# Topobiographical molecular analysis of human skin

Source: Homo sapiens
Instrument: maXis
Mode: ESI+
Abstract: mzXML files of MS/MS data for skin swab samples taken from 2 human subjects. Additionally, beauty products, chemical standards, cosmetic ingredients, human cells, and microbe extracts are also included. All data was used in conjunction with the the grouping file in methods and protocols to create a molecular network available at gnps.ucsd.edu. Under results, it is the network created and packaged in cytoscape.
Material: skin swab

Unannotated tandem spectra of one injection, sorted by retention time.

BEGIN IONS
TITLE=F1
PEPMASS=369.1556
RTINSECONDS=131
287.065 100
167.096 97
366.137 89
294.094 81
147.115 70
326.140 70
209.104 68
110.976 62
217.129 62
231.162 62
END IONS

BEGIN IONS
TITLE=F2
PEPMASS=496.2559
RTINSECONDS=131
185.080 100
154.062 17
153.054 15
125.061 15
186.084 12
347.134 11
348.138 9
281.104 6
299.111 6
317.091 5
END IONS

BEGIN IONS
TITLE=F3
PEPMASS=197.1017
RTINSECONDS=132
151.039 100
179.070 51
125.059 31
181.086 15
151.075 13
152.043 9
180.071 9
108.021 8
123.045 7
182.090 6
END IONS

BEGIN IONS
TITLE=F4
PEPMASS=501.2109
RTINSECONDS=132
137.059 100
283.151 70
295.141 66
195.082 54
482.134 52
129.099 48
239.104 48
403.151 46
119.047 45
201.087 45
END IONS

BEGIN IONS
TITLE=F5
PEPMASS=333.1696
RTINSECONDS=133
167.070 100
137.060 75
149.059 44
105.033 21
122.035 14
303.119 11
123.044 11
188.071 8
288.098 8
168.072 8
END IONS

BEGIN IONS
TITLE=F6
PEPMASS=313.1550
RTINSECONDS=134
149.059 100
105.032 39
179.047 24
117.072 16
105.069 12
144.009 10
293.058 9
162.022 8
209.079 8
150.064 6
END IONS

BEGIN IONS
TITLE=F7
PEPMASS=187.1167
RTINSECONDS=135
153.055 100
185.080 71
154.061 38
125.059 36
123.080 33
151.076 24
111.041 13
170.058 11
139.038 9
110.036 9
END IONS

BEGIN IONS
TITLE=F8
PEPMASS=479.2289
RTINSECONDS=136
209.081 100
227.090 98
281.102 76
185.080 64
311.113 29
197.080 28
194.057 27
251.091 27
299.112 23
182.057 23
END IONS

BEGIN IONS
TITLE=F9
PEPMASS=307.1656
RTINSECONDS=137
162.021 100
179.048 75
165.089 20
204.103 14
163.026 13
144.012 11
214.086 10
129.090 9
111.079 9
116.016 8
END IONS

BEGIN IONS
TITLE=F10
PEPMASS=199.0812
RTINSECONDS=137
140.046 100
155.071 33
181.085 26
167.036 25
95.049 18
123.044 18
97.028 17
183.095 16
163.076 15
125.022 14
END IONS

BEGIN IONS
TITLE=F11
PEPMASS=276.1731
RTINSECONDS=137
148.060 100
258.134 58
111.080 42
102.053 26
130.050 23
149.064 8
212.132 7
259.137 7
150.065 6
146.046 5
END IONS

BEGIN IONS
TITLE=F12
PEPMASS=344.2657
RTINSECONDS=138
327.202 100
163.075 66
133.085 49
177.112 33
105.033 19
328.204 15
221.137 12
164.077 11
283.174 11
239.147 4
END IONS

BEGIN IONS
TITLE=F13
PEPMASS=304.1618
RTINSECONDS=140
130.064 100
241.096 25
129.068 18
271.117 13
189.120 13
131.072 13
158.058 9
149.065 9
195.104 9
147.080 8
END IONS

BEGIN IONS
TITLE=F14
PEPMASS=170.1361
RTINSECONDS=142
152.107 100
124.111 12
153.110 12
134.095 7
127.100 5
110.095 4
109.065 4
112.075 4
159.064 3
107.084 3
END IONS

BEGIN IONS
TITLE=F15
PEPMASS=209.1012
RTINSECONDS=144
123.080 100
207.140 100
207.101 99
149.094 54
137.094 46
149.057 46
189.083 41
148.122 40
135.120 37
95.087 36
END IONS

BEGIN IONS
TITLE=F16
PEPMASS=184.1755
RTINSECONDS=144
169.086 100
123.080 94
151.076 81
125.107 80
101.094 65
142.134 38
167.108 37
165.093 33
141.091 29
141.958 29
END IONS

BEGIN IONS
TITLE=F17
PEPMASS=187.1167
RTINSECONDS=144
123.080 100
151.074 39
169.086 28
141.091 20
124.085 17
105.070 14
95.085 13
142.096 8
125.095 6
166.059 6
END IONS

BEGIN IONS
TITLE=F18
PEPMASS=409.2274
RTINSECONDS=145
250.070 100
268.083 84
407.203 34
127.037 33
124.037 27
400.227 26
211.171 25
233.070 25
202.046 25
235.093 25
END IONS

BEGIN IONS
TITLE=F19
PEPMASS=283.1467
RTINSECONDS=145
281.136 100
265.145 49
231.138 47
209.077 37
281.101 34
247.130 33
141.066 31
209.114 31
199.096 30
205.082 30
END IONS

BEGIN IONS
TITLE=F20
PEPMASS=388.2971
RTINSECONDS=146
371.229 100
133.086 33
177.111 23
372.231 17
221.138 9
327.200 6
283.176 6
207.137 4
134.087 3
209.149 2
END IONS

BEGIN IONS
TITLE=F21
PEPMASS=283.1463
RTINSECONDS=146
281.134 100
265.141 53
267.125 33
163.074 32
252.048 32
142.016 28
106.028 27
211.003 27
138.129 26
151.057 25
END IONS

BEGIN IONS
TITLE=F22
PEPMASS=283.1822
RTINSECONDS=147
281.134 100
265.143 47
139.075 28
267.043 27
268.087 20
147.050 19
199.157 19
231.041 19
106.077 18
221.126 18
END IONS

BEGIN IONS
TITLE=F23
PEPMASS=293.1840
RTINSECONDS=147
162.022 100
276.126 31
144.009 26
116.016 13
163.021 12
124.090 10
277.048 10
233.198 9
213.075 9
161.010 8
END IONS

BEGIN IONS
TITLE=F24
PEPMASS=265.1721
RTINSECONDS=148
193.086 100
187.113 49
175.076 46
247.132 40
129.069 27
111.043 25
201.125 24
158.072 21
229.120 21
159.079 17
END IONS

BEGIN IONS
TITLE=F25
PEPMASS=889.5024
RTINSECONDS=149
265.143 100
445.205 60
266.147 34
283.154 16
193.085 15
199.113 13
247.132 10
446.211 9
187.108 9
119.086 8
END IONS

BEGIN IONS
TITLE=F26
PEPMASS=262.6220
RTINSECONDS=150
261.108 100
251.084 54
260.183 26
245.142 24
201.128 18
131.083 17
209.117 16
227.128 16
260.318 16
247.134 14
END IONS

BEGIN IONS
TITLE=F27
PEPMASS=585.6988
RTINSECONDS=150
365.140 100
221.077 66
337.106 65
199.069 60
482.733 55
361.168 52
477.223 52
520.355 51
582.317 48
267.161 46
END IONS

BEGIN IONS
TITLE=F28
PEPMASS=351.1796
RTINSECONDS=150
99.045 100
177.092 69
131.088 67
134.059 62
334.163 62
271.094 60
100.109 57
154.100 57
189.111 57
194.103 57
END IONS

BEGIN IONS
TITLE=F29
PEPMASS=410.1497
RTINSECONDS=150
232.064 100
177.033 94
307.077 82
264.037 71
184.073 59
234.072 55
392.092 46
162.019 44
211.016 38
235.023 33
END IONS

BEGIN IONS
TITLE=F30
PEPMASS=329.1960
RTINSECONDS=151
149.060 100
107.047 54
215.104 36
105.034 29
173.060 26
144.057 18
216.110 15
187.074 14
145.064 13
209.113 13
END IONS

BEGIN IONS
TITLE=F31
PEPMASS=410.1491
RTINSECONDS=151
177.031 100
184.075 90
307.077 65
298.053 56
232.062 46
391.192 45
235.017 42
392.098 38
392.729 30
122.066 28
END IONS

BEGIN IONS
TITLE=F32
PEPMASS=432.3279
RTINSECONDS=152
415.253 100
133.086 30
177.112 27
416.257 24
371.224 9
221.136 8
327.201 6
417.260 6
175.097 5
265.166 5
END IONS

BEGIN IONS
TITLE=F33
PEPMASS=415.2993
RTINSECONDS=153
177.113 100
133.085 63
371.230 25
221.136 19
265.163 14
413.210 11
327.202 10
131.077 8
305.154 8
163.073 8
END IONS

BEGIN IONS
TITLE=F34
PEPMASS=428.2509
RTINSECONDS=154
184.074 100
104.107 49
415.253 46
410.198 29
124.999 29
177.114 20
185.073 16
221.135 12
411.203 11
98.983 10
END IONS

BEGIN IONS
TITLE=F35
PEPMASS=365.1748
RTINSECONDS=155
234.123 100
363.199 83
150.065 29
183.062 25
235.129 22
222.989 20
123.043 19
227.087 15
363.140 15
122.044 12
END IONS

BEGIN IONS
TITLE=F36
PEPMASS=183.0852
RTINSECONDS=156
123.044 100
155.070 51
140.047 35
95.049 16
124.048 11
156.072 6
125.023 5
141.049 5
97.027 4
170.058 3
END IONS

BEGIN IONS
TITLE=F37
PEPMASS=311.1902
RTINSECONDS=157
309.132 100
105.031 41
163.072 35
295.130 30
294.127 29
191.081 27
243.086 27
294.177 26
237.087 25
130.049 24
END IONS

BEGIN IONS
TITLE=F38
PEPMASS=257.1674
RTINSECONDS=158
130.050 100
147.076 40
189.124 38
240.121 34
201.113 34
221.117 29
148.081 27
111.079 23
184.153 23
141.095 21
END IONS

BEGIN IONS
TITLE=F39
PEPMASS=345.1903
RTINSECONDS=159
163.075 100
105.033 40
185.162 25
213.160 15
164.080 14
181.047 8
293.182 8
211.073 7
329.098 7
106.042 7
END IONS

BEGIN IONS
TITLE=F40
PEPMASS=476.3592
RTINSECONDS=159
459.279 100
177.113 28
460.285 27
133.086 24
221.138 21
371.223 10
267.158 9
391.115 7
415.254 7
353.217 6
END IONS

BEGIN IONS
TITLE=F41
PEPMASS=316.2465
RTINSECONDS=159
149.059 100
105.032 31
257.138 25
150.061 21
297.181 13
147.075 12
155.105 11
109.098 10
205.097 9
159.091 8
END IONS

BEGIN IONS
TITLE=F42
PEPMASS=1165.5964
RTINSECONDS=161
249.112 100
267.123 49
250.115 13
268.125 12
421.187 7
251.123 5
233.115 4
429.176 4
583.240 3
221.117 3
END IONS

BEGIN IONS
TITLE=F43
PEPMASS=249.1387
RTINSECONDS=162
143.052 100
128.061 79
115.052 67
232.101 67
221.120 64
107.046 61
141.067 59
216.074 56
184.148 46
203.076 46
END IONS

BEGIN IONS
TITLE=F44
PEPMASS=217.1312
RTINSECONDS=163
173.080 100
155.070 66
111.043 33
199.097 19
174.085 10
189.092 7
129.053 6
175.083 6
101.059 6
156.073 6
END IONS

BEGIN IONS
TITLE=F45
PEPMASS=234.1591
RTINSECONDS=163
217.107 100
173.080 44
111.043 18
218.110 12
199.094 12
155.070 10
219.101 8
174.081 5
157.069 5
131.083 5
END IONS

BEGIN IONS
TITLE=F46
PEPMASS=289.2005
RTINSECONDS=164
130.050 100
147.075 46
254.140 40
125.095 39
142.122 25
253.148 21
129.068 20
131.053 17
255.142 16
160.132 14
END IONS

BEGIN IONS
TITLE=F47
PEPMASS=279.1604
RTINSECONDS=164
169.058 100
151.046 25
152.031 23
262.108 22
131.050 10
132.077 10
182.085 8
242.154 8
261.130 8
128.077 7
END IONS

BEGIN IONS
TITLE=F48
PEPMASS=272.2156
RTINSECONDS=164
213.111 100
249.115 34
270.142 28
207.145 24
193.085 21
209.113 21
196.033 20
212.083 20
123.038 18
233.064 18
END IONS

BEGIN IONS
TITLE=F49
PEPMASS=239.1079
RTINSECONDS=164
107.089 100
105.032 94
184.154 87
237.108 85
163.075 64
160.085 57
179.111 57
193.068 57
219.005 57
153.038 53
END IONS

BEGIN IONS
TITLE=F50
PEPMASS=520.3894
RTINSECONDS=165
279.130 100
503.306 93
265.105 51
504.310 35
177.113 21
257.155 16
265.137 16
281.131 15
263.151 13
133.085 13
END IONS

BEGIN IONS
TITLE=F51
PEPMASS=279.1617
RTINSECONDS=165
169.058 100
152.031 29
262.105 14
151.047 12
111.079 11
170.066 8
107.048 6
139.035 6
103.052 6
100.111 5
END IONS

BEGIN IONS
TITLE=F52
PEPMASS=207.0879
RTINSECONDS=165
175.039 100
147.044 63
119.048 46
192.041 36
176.041 17
129.034 15
149.022 15
157.039 13
117.032 12
133.026 12
END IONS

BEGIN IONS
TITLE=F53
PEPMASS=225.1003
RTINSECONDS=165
207.065 100
175.039 53
208.068 19
119.047 12
147.043 9
192.042 8
149.023 6
176.042 5
209.071 5
135.047 3
END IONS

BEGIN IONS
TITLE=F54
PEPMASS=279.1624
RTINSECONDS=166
169.059 100
152.031 37
262.103 29
151.047 29
263.108 10
237.089 7
261.122 6
153.014 6
124.008 5
170.061 5
END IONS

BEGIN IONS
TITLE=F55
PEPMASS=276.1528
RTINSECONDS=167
111.081 100
243.161 98
259.153 87
274.156 76
169.058 57
257.243 43
143.094 39
249.124 39
255.214 39
151.116 37
END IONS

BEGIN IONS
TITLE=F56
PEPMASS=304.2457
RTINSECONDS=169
181.051 100
302.196 42
245.139 36
227.128 36
123.120 35
137.056 35
181.991 32
182.050 32
219.015 31
145.049 30
END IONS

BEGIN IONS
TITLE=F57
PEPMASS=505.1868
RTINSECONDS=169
181.051 100
182.053 31
432.112 31
502.119 31
295.117 29
239.092 28
291.029 28
503.120 28
273.033 27
265.139 25
END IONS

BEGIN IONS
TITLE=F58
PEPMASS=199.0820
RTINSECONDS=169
140.046 100
123.044 16
155.070 16
97.029 15
125.021 13
135.122 11
141.052 10
179.107 9
124.047 9
181.051 9
END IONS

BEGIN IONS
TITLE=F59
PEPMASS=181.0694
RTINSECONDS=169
153.054 100
171.066 67
123.008 33
125.065 26
95.012 25
138.031 19
108.020 18
179.108 15
151.109 13
110.035 13
END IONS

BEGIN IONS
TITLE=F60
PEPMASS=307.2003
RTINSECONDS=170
162.022 100
290.142 47
144.011 16
187.115 13
163.025 12
291.145 7
111.116 5
116.016 5
164.017 5
179.052 4
END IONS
